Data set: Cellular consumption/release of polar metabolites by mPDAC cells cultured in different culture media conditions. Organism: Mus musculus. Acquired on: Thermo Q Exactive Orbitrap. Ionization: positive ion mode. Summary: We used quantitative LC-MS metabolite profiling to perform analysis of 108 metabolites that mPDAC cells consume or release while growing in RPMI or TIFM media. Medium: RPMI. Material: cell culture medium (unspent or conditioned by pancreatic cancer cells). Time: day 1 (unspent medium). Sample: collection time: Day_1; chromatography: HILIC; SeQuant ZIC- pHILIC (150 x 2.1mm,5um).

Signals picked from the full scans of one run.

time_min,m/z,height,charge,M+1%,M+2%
11.59,130.050,2.0e6,-,-,-
11.67,441.146,1.1e6,-,-,-
11.69,337.173,1.1e8,1,13,2
11.69,319.162,2.0e6,1,13,-
11.73,337.151,8.4e5,-,-,-
11.93,104.071,6.9e6,-,-,-
12.05,83.061,9.1e5,-,-,-
12.07,156.077,3.6e6,-,-,-
12.07,162.097,9.2e5,-,-,-
12.31,309.166,4.1e6,-,-,-
12.37,157.170,1.8e6,-,-,-
12.39,104.071,7.8e6,1,4,1
12.62,104.071,7.2e6,-,-,-
12.90,118.087,3.3e6,-,-,-
12.98,118.087,3.5e6,-,-,-
12.98,137.111,1.4e6,-,-,-
12.98,276.197,1.3e6,-,-,-
13.00,133.098,5.0e7,1,5,-
13.00,138.114,4.3e7,1,0,-
13.00,116.071,5.0e6,1,5,-
13.00,121.088,3.9e6,-,-,-
13.02,239.140,2.4e6,-,-,-
13.02,115.087,2.0e6,1,5,-
13.02,144.983,1.0e6,-,-,-
13.04,120.104,1.4e6,-,-,-
13.18,83.061,7.8e5,-,-,-
13.34,104.071,6.7e6,-,-,-
13.63,104.071,6.3e6,-,-,-
13.83,105.043,8.3e5,-,-,-
13.85,147.113,1.3e7,-,-,-
14.07,147.113,6.2e7,1,6,-
14.07,130.087,2.5e7,1,6,-
14.07,153.133,8.1e6,-,-,-
14.07,136.107,1.7e6,-,-,-
14.07,129.103,1.2e6,-,-,-
14.07,358.201,1.1e6,1,12,5
14.09,234.078,7.2e5,1,9,-
14.21,118.087,3.1e6,-,-,-
14.23,104.071,4.8e6,-,-,-
14.49,175.109,1.7e6,-,-,-
14.49,175.137,9.2e5,-,-,-
14.51,70.065,1.2e6,-,-,-
14.55,175.142,1.9e6,-,-,-
14.55,175.093,9.1e5,-,-,-
14.57,175.111,4.3e6,-,-,-
14.57,88.076,1.5e6,-,-,-
14.57,181.131,7.1e5,-,-,-
14.59,158.093,3.1e6,1,10,-
14.59,175.099,1.2e6,-,-,-
14.61,70.065,1.5e6,-,-,-
14.61,175.091,1.2e6,-,-,-
14.61,175.106,1.0e6,-,-,-
14.61,175.149,1.0e6,-,-,-
14.63,130.098,2.7e6,-,-,-
14.63,175.130,2.1e6,-,-,-
14.65,181.140,1.2e8,-,-,-
14.65,355.251,1.1e6,-,-,-
14.67,175.119,6.8e8,1,7,-
14.67,176.117,9.1e6,-,-,-
14.67,349.231,2.6e6,1,15,-
14.67,371.213,1.0e6,-,-,-
14.69,180.136,4.7e6,-,-,-
14.69,181.148,8.6e5,-,-,-
14.71,175.113,4.3e6,-,-,-
14.71,386.208,1.5e6,1,25,-
14.71,175.102,9.2e5,-,-,-
14.71,175.095,8.7e5,-,-,-
14.71,181.132,7.3e5,-,-,-
14.73,175.112,3.8e6,-,-,-
14.73,175.132,1.1e6,-,-,-
14.73,181.132,7.2e5,-,-,-
14.75,197.101,1.6e6,-,-,-
14.75,182.137,1.4e6,-,-,-
14.87,256.166,8.5e5,-,-,-
15.17,175.113,8.3e5,-,-,-
15.47,104.071,5.0e6,-,-,-
15.47,156.077,9.2e5,-,-,-
15.63,104.071,5.0e6,-,-,-
15.83,104.071,5.6e6,-,-,-
16.03,104.071,5.4e6,-,-,-
16.03,88.076,1.3e6,-,-,-
16.40,104.071,5.0e6,-,-,-
